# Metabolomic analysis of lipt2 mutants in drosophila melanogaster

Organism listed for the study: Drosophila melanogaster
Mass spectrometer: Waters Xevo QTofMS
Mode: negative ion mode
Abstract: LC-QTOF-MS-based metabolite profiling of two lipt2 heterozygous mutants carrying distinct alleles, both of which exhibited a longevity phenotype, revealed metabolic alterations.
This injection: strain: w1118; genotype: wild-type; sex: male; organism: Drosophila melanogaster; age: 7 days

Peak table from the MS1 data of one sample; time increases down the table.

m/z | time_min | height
188.975 | 2.94 | 8.0e0
87.009 | 2.97 | 3.0e0
73.030 | 3.03 | 2.0e0
125.042 | 3.04 | 3.0e0
99.047 | 3.05 | 2.0e0
201.026 | 3.07 | 4.8e0
91.004 | 3.07 | 3.0e0
142.019 | 3.09 | 9.1e0
299.003 | 3.09 | 7.1e0
60.017 | 3.11 | 9.1e0
118.921 | 3.11 | 6.1e0
172.832 | 3.12 | 4.1e0
188.971 | 3.13 | 1.1e1
218.011 | 3.13 | 1.1e1
158.989 | 3.13 | 7.1e0
96.970 | 3.15 | 7.1e0
70.942 | 3.15 | 2.0e0
240.973 | 3.20 | 1.3e1
87.050 | 3.20 | 4.1e0
89.022 | 3.24 | 9.1e0
90.998 | 3.26 | 4.1e0
203.995 | 3.33 | 3.0e0
314.963 | 3.33 | 3.0e0
142.020 | 3.36 | 1.1e1
128.954 | 3.39 | 7.1e0
218.002 | 3.40 | 7.1e0
118.561 | 3.40 | 3.0e0
214.986 | 3.41 | 1.0e1
203.987 | 3.43 | 3.0e0
142.017 | 3.49 | 7.1e0
158.994 | 3.50 | 8.1e0
242.966 | 3.51 | 1.2e1
96.969 | 3.51 | 7.1e0
218.142 | 3.51 | 3.0e0
241.972 | 3.51 | 2.0e0
128.961 | 3.58 | 9.1e0
60.019 | 3.59 | 6.7e0
91.003 | 3.60 | 5.1e0
138.019 | 3.66 | 4.1e0
122.024 | 3.68 | 7.1e0
91.003 | 3.68 | 6.1e0
203.987 | 3.71 | 4.1e0
158.988 | 3.72 | 6.1e0
170.831 | 3.72 | 5.1e0
244.961 | 3.72 | 5.1e0
121.024 | 3.74 | 5.1e0
114.060 | 3.76 | 5.1e0
134.868 | 3.78 | 7.1e0
116.973 | 3.80 | 1.0e1
89.019 | 3.80 | 5.1e0
142.019 | 3.83 | 1.2e1
218.142 | 3.83 | 2.0e0
127.999 | 3.85 | 5.1e0
118.915 | 3.87 | 2.0e0
89.023 | 3.89 | 6.1e0
117.052 | 3.92 | 7.1e0
128.961 | 3.93 | 8.1e0
223.017 | 3.93 | 5.1e0
201.021 | 3.93 | 4.1e0
228.159 | 3.94 | 9.1e0
89.023 | 3.94 | 6.1e0
96.965 | 3.95 | 1.0e1
117.019 | 3.96 | 1.1e1
87.042 | 3.96 | 6.1e0
223.017 | 3.96 | 5.1e0
158.993 | 3.98 | 8.1e0
60.017 | 3.98 | 6.6e0
188.970 | 4.01 | 1.0e1
218.008 | 4.03 | 1.0e1
242.967 | 4.03 | 9.0e0
89.026 | 4.03 | 6.1e0
245.948 | 4.05 | 8.6e0
87.008 | 4.05 | 6.1e0
576.040 | 4.08 | 8.1e0
71.014 | 4.09 | 8.1e0
172.832 | 4.15 | 4.1e0
148.061 | 4.17 | 2.0e0
128.958 | 4.21 | 8.1e0
228.161 | 4.21 | 6.1e0
70.948 | 4.21 | 3.0e0
134.009 | 4.21 | 3.0e0
142.976 | 4.22 | 1.6e1
125.043 | 4.23 | 5.4e0
91.003 | 4.23 | 5.1e0
158.995 | 4.24 | 8.6e0
232.993 | 4.27 | 8.1e0
96.966 | 4.30 | 1.3e1
142.019 | 4.33 | 1.1e1
60.022 | 4.35 | 5.1e0
87.044 | 4.36 | 9.1e0
60.017 | 4.37 | 9.1e0
144.976 | 4.37 | 3.0e0
218.011 | 4.38 | 1.2e1
129.050 | 4.38 | 2.0e0
178.946 | 4.40 | 2.0e0
128.957 | 4.43 | 1.0e1
70.945 | 4.44 | 3.0e0
174.948 | 4.44 | 3.0e0
116.971 | 4.45 | 3.0e0
299.003 | 4.47 | 7.1e0
142.022 | 4.49 | 1.1e1
148.963 | 4.51 | 9.1e0
91.008 | 4.51 | 3.0e0
118.920 | 4.52 | 5.1e0
201.024 | 4.58 | 6.1e0
244.961 | 4.59 | 1.2e1
129.057 | 4.61 | 4.1e0
142.018 | 4.65 | 1.3e1
170.837 | 4.66 | 1.2e1
101.024 | 4.66 | 4.1e0
96.964 | 4.69 | 7.1e0
184.966 | 4.69 | 3.0e0
133.014 | 4.71 | 8.1e0
142.021 | 4.73 | 1.0e1
172.831 | 4.75 | 8.1e0
158.991 | 4.75 | 7.9e0
102.959 | 4.75 | 3.0e0
201.027 | 4.76 | 6.9e0
112.041 | 4.79 | 2.0e0
87.047 | 4.80 | 8.1e0
218.010 | 4.82 | 1.1e1
118.969 | 4.82 | 4.1e0
125.041 | 4.82 | 3.0e0
232.985 | 4.84 | 1.1e1
60.014 | 4.85 | 5.1e0
72.942 | 4.87 | 5.1e0
174.956 | 4.87 | 3.0e0
182.978 | 4.89 | 1.4e1
96.967 | 4.89 | 5.5e0
484.943 | 4.90 | 4.1e0
73.030 | 4.90 | 4.1e0
174.831 | 4.91 | 1.5e1
73.028 | 4.91 | 7.1e0
91.002 | 4.91 | 4.1e0
168.837 | 4.92 | 1.4e1
105.020 | 4.93 | 5.1e0
192.966 | 4.94 | 2.0e0
299.001 | 4.96 | 6.5e0
87.006 | 4.96 | 3.0e0
157.989 | 4.98 | 4.1e0
88.040 | 4.99 | 1.3e1
158.996 | 4.99 | 6.1e0
244.966 | 5.03 | 9.1e0
104.950 | 5.05 | 2.0e0
128.963 | 5.06 | 7.1e0
188.968 | 5.08 | 1.0e1
60.016 | 5.08 | 7.1e0
159.066 | 5.08 | 3.0e0
168.837 | 5.10 | 1.5e1
138.979 | 5.10 | 1.3e1
70.944 | 5.10 | 3.0e0
174.834 | 5.11 | 9.7e0
169.049 | 5.11 | 5.8e0
89.027 | 5.11 | 3.0e0
78.957 | 5.13 | 6.1e0
182.974 | 5.13 | 4.1e0
71.012 | 5.13 | 3.0e0
157.996 | 5.13 | 3.0e0
191.025 | 5.18 | 8.3e0
203.986 | 5.18 | 5.1e0
232.986 | 5.19 | 1.1e1
131.036 | 5.20 | 1.5e1
142.023 | 5.20 | 1.2e1
128.006 | 5.20 | 4.1e0
204.121 | 5.20 | 3.0e0
87.044 | 5.21 | 1.3e1
188.970 | 5.25 | 1.2e1
60.018 | 5.25 | 7.1e0
114.050 | 5.26 | 5.1e0
299.001 | 5.27 | 8.1e0
244.963 | 5.28 | 6.1e0
671.072 | 5.31 | 4.7e0
634.125 | 5.32 | 1.3e1
128.955 | 5.32 | 6.1e0
114.056 | 5.32 | 3.0e0
142.018 | 5.36 | 1.3e1
306.080 | 5.45 | 2.0e0
169.049 | 5.46 | 1.0e1
158.985 | 5.47 | 6.1e0
190.051 | 5.48 | 1.3e1
128.960 | 5.49 | 1.0e1
170.829 | 5.49 | 5.1e0
125.046 | 5.50 | 4.1e0
232.987 | 5.54 | 1.2e1
227.029 | 5.54 | 1.2e1
96.965 | 5.55 | 1.2e1
60.016 | 5.55 | 1.1e1
91.002 | 5.59 | 6.1e0
242.966 | 5.62 | 9.1e0
87.041 | 5.62 | 6.8e0
114.050 | 5.68 | 4.1e0
184.972 | 5.69 | 9.9e0
101.022 | 5.69 | 9.1e0
188.049 | 5.69 | 8.1e0
242.966 | 5.70 | 9.1e0
338.985 | 5.70 | 9.1e0
85.029 | 5.70 | 5.1e0
174.829 | 5.71 | 4.1e0
89.028 | 5.74 | 3.0e0
161.079 | 5.75 | 5.1e0
72.942 | 5.75 | 4.1e0
280.135 | 5.75 | 3.0e0
118.919 | 5.77 | 4.1e0
61.014 | 5.78 | 2.0e0
168.833 | 5.81 | 1.0e1
170.836 | 5.82 | 1.4e1
145.052 | 5.82 | 3.0e0
238.993 | 5.82 | 2.0e0
60.018 | 5.83 | 7.1e0
91.002 | 5.83 | 6.1e0
644.040 | 5.84 | 1.4e1
191.091 | 5.87 | 6.1e0
298.999 | 5.87 | 5.1e0
169.050 | 5.92 | 1.1e1
89.026 | 5.94 | 9.1e0
299.009 | 5.94 | 5.1e0
60.013 | 5.95 | 1.1e1
70.946 | 5.96 | 3.0e0
201.024 | 5.98 | 1.0e1
96.961 | 5.98 | 9.1e0
128.959 | 5.98 | 8.1e0
203.988 | 5.98 | 5.8e0
111.008 | 5.99 | 6.1e0
115.033 | 5.99 | 4.1e0
242.970 | 6.01 | 1.0e1
201.031 | 6.04 | 9.1e0
87.046 | 6.04 | 7.1e0
143.070 | 6.05 | 6.4e0
188.970 | 6.06 | 1.5e1
158.993 | 6.08 | 1.1e1
298.997 | 6.09 | 8.1e0
186.148 | 6.09 | 2.0e0
60.017 | 6.10 | 9.1e0
226.955 | 6.10 | 3.0e0
242.965 | 6.11 | 9.1e0
172.823 | 6.11 | 3.0e0
143.021 | 6.13 | 5.5e0
223.020 | 6.19 | 4.3e0
102.957 | 6.22 | 4.1e0
70.947 | 6.22 | 3.0e0
218.005 | 6.23 | 1.3e1
142.019 | 6.23 | 1.3e1
60.014 | 6.25 | 8.9e0
188.975 | 6.25 | 6.2e0
247.041 | 6.26 | 7.1e0
172.830 | 6.26 | 4.1e0
158.992 | 6.29 | 7.1e0
284.990 | 6.29 | 5.1e0
244.967 | 6.30 | 1.1e1
129.093 | 6.34 | 3.0e0
105.019 | 6.37 | 5.1e0
128.957 | 6.39 | 1.0e1
223.027 | 6.40 | 3.0e0
226.945 | 6.43 | 3.0e0
300.000 | 6.44 | 2.0e0
188.969 | 6.45 | 1.3e1
155.068 | 6.45 | 7.4e0
218.008 | 6.46 | 1.1e1
191.013 | 6.46 | 7.1e0
129.092 | 6.46 | 6.1e0
102.957 | 6.47 | 5.1e0
60.017 | 6.48 | 9.1e0
89.025 | 6.50 | 7.8e0
158.987 | 6.51 | 8.9e0
201.026 | 6.51 | 8.1e0
243.978 | 6.52 | 4.1e0
220.995 | 6.53 | 7.1e0
191.023 | 6.54 | 1.1e1
105.020 | 6.54 | 5.1e0
105.018 | 6.57 | 6.1e0
169.043 | 6.59 | 3.0e0
72.942 | 6.62 | 5.1e0
89.016 | 6.62 | 5.1e0
128.957 | 6.64 | 1.1e1
143.031 | 6.65 | 1.1e1
128.005 | 6.65 | 6.1e0
188.973 | 6.66 | 1.2e1
60.015 | 6.66 | 8.1e0
89.021 | 6.67 | 7.1e0
218.006 | 6.73 | 1.1e1
87.043 | 6.73 | 6.1e0
132.938 | 6.73 | 2.0e0
191.023 | 6.74 | 4.1e0
118.920 | 6.74 | 4.1e0
201.023 | 6.75 | 7.1e0
128.008 | 6.75 | 4.1e0
105.022 | 6.75 | 3.0e0
158.987 | 6.76 | 1.0e1
116.968 | 6.79 | 5.1e0
157.995 | 6.81 | 5.1e0
73.024 | 6.81 | 2.0e0
223.018 | 6.82 | 4.1e0
172.832 | 6.83 | 4.1e0
91.002 | 6.85 | 5.1e0
144.976 | 6.85 | 4.1e0
70.948 | 6.85 | 4.1e0
174.956 | 6.85 | 2.0e0
448.000 | 6.87 | 2.0e0
87.041 | 6.96 | 6.1e0
125.045 | 6.97 | 4.1e0
142.021 | 6.99 | 1.3e1
142.066 | 7.00 | 2.0e0
89.021 | 7.01 | 5.1e0
218.001 | 7.02 | 1.0e1
60.017 | 7.04 | 1.0e1
220.996 | 7.04 | 5.1e0
206.975 | 7.04 | 4.8e0
188.971 | 7.06 | 1.1e1
91.006 | 7.06 | 6.1e0
114.056 | 7.06 | 2.0e0
96.959 | 7.07 | 4.1e0
102.952 | 7.07 | 3.0e0
208.997 | 7.08 | 4.1e0
158.987 | 7.09 | 6.1e0
242.969 | 7.10 | 1.2e1
129.085 | 7.10 | 9.1e0
105.016 | 7.11 | 8.1e0
524.917 | 7.11 | 3.0e0
114.056 | 7.13 | 2.0e0
87.043 | 7.14 | 5.1e0
142.022 | 7.16 | 1.2e1
91.002 | 7.16 | 5.1e0
87.047 | 7.18 | 3.0e0
182.963 | 7.18 | 3.0e0
299.001 | 7.22 | 9.1e0
128.953 | 7.22 | 7.1e0
129.090 | 7.22 | 6.1e0
61.012 | 7.27 | 2.0e0
192.966 | 7.27 | 2.0e0
157.997 | 7.28 | 1.0e1
143.072 | 7.28 | 6.1e0
120.030 | 7.28 | 3.0e0
128.959 | 7.29 | 1.1e1
187.007 | 7.32 | 5.1e0
91.001 | 7.34 | 6.8e0
96.042 | 7.34 | 2.0e0
101.025 | 7.34 | 2.0e0
175.097 | 7.35 | 1.2e1
242.971 | 7.35 | 8.7e0
174.956 | 7.35 | 4.1e0
202.036 | 7.35 | 3.0e0
159.066 | 7.35 | 3.0e0
299.007 | 7.36 | 8.1e0
174.956 | 7.38 | 4.1e0
105.019 | 7.42 | 4.1e0
208.998 | 7.42 | 4.1e0
154.085 | 7.44 | 8.1e0
121.031 | 7.49 | 5.1e0
96.962 | 7.50 | 5.1e0
116.966 | 7.53 | 4.1e0
104.949 | 7.56 | 3.0e0
161.078 | 7.57 | 5.1e0
102.953 | 7.57 | 4.1e0
202.099 | 7.57 | 3.0e0
143.028 | 7.58 | 7.5e0
101.062 | 7.59 | 4.1e0
102.953 | 7.59 | 4.1e0
87.048 | 7.60 | 5.1e0
158.988 | 7.65 | 8.1e0
116.972 | 7.65 | 3.0e0
114.064 | 7.66 | 2.0e0
96.964 | 7.67 | 5.1e0
174.948 | 7.71 | 2.7e0
201.025 | 7.73 | 7.2e0
529.954 | 7.74 | 3.0e0
91.002 | 7.76 | 6.1e0
87.007 | 7.76 | 3.0e0
188.966 | 7.77 | 1.5e1
240.974 | 7.77 | 1.3e1
128.005 | 7.78 | 7.1e0
70.949 | 7.78 | 2.0e0
158.993 | 7.79 | 7.1e0
143.020 | 7.79 | 6.0e0
187.007 | 7.79 | 2.0e0
154.077 | 7.80 | 6.1e0
105.020 | 7.80 | 2.0e0
60.019 | 7.85 | 9.1e0
165.022 | 7.85 | 9.1e0
91.006 | 7.85 | 4.1e0
157.998 | 7.87 | 5.1e0
240.969 | 7.90 | 1.4e1
89.024 | 7.91 | 1.1e1
105.016 | 7.91 | 5.1e0
70.954 | 7.91 | 3.0e0
482.962 | 7.94 | 4.1e0
116.973 | 7.95 | 5.1e0
129.056 | 7.99 | 1.3e1
201.029 | 8.00 | 8.1e0
144.969 | 8.00 | 2.0e0
91.005 | 8.01 | 6.1e0
101.026 | 8.01 | 2.0e0
61.016 | 8.02 | 2.0e0
144.066 | 8.04 | 1.5e1
218.004 | 8.04 | 1.1e1
272.117 | 8.04 | 7.1e0
87.043 | 8.05 | 6.1e0
70.943 | 8.05 | 3.0e0
158.092 | 8.06 | 5.1e0
168.839 | 8.07 | 4.1e0
128.002 | 8.07 | 3.0e0
